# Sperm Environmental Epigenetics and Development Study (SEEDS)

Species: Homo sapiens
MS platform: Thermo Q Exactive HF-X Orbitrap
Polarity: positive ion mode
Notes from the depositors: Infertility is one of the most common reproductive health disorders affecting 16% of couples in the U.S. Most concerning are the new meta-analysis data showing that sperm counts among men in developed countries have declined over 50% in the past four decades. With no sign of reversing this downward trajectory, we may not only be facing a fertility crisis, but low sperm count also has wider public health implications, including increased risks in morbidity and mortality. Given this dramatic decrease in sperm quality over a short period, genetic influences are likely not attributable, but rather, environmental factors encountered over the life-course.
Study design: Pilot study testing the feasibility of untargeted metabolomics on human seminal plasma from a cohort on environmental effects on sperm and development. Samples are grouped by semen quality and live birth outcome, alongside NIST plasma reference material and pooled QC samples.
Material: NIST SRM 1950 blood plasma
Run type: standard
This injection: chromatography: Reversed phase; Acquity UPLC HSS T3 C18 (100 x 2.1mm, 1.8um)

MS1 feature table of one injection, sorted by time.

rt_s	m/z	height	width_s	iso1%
143	223.0700	1.4e5	40	-
143	82.0733	1.3e5	43	-
143	176.9685	1.1e5	14	-
143	162.0156	1.1e5	25	-
144	134.1176	9.8e6	11	-
144	104.1071	9.5e6	9	-
144	176.9845	2.1e6	536	-
144	193.0021	3.0e5	100	-
144	139.0503	1.3e5	32	-
146	138.9915	7.4e5	56	-
146	158.9642	3.0e5	11	-
149	134.9965	8.0e6	32	-
149	154.0476	3.1e6	5	-
150	149.9612	7.4e6	38	-
150	226.0638	1.2e5	14	-
152	160.0758	5.0e5	8	-
152	125.0598	1.4e5	84	-
152	129.1024	1.1e5	17	-
153	146.0813	7.9e5	8	-
153	166.0476	1.4e5	18	-
155	115.0867	1.5e5	85	-
157	73.0648	9.8e6	14	-
157	134.9965	9.1e6	8	-
157	153.0659	4.3e6	6	-
157	154.0500	1.4e6	6	-
157	137.9611	5.0e5	115	-
157	108.0440	1.7e5	9	-
158	173.0785	3.3e6	8	-
158	294.1546	1.6e6	9	13
158	276.1441	1.3e6	9	-
158	109.0649	1.0e5	24	-
160	201.0734	2.1e6	5	-
160	143.0340	1.5e6	250	-
160	154.9648	7.0e5	263	-
160	167.0132	5.2e5	166	-
160	158.9642	3.4e5	17	-
160	209.9821	2.0e5	173	-
160	163.9735	1.7e5	20	-
160	223.0575	1.5e5	44	-
160	178.9848	1.4e5	67	-
